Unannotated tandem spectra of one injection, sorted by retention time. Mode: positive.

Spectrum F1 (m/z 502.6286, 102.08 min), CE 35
<pre>
[292.3368, 173]
[305.3071, 176]
[318.7048, 153]
[345.3062, 164]
[401.3804, 157]
[446.3594, 288]
[459.4432, 152]
[474.8782, 335]
[484.3844, 999]
[485.5075, 646]
</pre>

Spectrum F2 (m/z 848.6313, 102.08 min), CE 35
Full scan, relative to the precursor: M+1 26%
<pre>
[438.4336, 398]
[611.8404, 275]
[635.3669, 999]
[668.6450, 222]
[744.4296, 247]
[781.5378, 235]
[789.6888, 228]
[801.9716, 254]
[829.7780, 758]
[830.8845, 838]
</pre>

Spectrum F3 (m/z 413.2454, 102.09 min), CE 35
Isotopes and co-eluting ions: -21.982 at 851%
<pre>
[325.2859, 198]
[339.3143, 131]
[355.2648, 167]
[367.2280, 191]
[370.3330, 184]
[371.2895, 201]
[381.3671, 167]
[385.4290, 138]
[394.4104, 484]
[395.3555, 999]
</pre>

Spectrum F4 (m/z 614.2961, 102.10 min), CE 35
<pre>
[425.0754, 145]
[511.5117, 142]
[553.4808, 144]
[555.6972, 223]
[567.4318, 238]
[568.5137, 140]
[577.4858, 141]
[585.5127, 199]
[595.5664, 999]
[596.4522, 822]
</pre>

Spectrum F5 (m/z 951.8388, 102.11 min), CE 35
<pre>
[431.1175, 67]
[432.1662, 44]
[480.3699, 22]
[698.7341, 51]
[701.4689, 23]
[702.7516, 78]
[898.0358, 40]
[934.8015, 70]
[936.8383, 999]
[938.0203, 153]
</pre>

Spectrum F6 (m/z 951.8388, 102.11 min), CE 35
<pre>
[429.4034, 27]
[431.2505, 159]
[433.3700, 24]
[449.2162, 39]
[685.5021, 22]
[697.6845, 54]
[701.5302, 131]
[934.7036, 82]
[935.8887, 999]
[937.1882, 154]
</pre>

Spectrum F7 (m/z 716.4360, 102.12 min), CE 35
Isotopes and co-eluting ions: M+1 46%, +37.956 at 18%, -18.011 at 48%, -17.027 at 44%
<pre>
[387.3207, 999]
[446.6728, 340]
[505.5882, 422]
[507.1833, 307]
[520.0853, 294]
[535.6534, 319]
[587.8255, 339]
[671.8219, 295]
[697.6347, 619]
[698.7393, 802]
</pre>

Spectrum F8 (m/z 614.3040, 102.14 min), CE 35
<pre>
[255.2738, 154]
[323.3949, 127]
[441.3748, 169]
[525.4592, 138]
[567.4378, 172]
[568.3137, 159]
[569.6624, 216]
[585.4649, 391]
[595.5542, 999]
[596.4949, 535]
</pre>

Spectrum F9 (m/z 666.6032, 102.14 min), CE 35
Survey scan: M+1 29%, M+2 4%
<pre>
[390.8676, 183]
[595.4271, 237]
[624.4804, 190]
[625.9233, 347]
[632.7508, 204]
[640.1125, 191]
[640.9725, 210]
[649.6210, 487]
[650.5126, 999]
[651.6797, 360]
</pre>

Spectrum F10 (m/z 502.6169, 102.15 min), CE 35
<pre>
[229.1146, 184]
[327.1715, 169]
[404.3687, 354]
[415.4141, 233]
[427.7404, 188]
[431.7271, 205]
[459.5529, 175]
[474.6520, 474]
[484.4660, 999]
[485.5634, 443]
</pre>

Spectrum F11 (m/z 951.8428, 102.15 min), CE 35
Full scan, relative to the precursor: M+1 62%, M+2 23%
<pre>
[431.0918, 44]
[432.2208, 97]
[449.2847, 38]
[698.6562, 71]
[701.4887, 49]
[702.6167, 119]
[934.8992, 78]
[935.7530, 121]
[936.9481, 999]
[937.8896, 208]
</pre>

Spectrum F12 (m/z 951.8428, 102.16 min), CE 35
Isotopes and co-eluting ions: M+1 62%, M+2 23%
<pre>
[431.1384, 183]
[432.2635, 38]
[449.0369, 34]
[683.4233, 28]
[697.6546, 112]
[701.5311, 99]
[892.7490, 29]
[934.3079, 62]
[935.8763, 999]
[937.0103, 123]
</pre>

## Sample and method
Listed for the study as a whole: Petroselinum crispum, blank sample
MS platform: LTQ-FT (Thermo Fisher Scientific)
This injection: organism: Petroselinum crispum; treatment: cultivation shelf grown; tissue: root; cultivar: Paramount
Data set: LC-MS analysis of parsley
Accession: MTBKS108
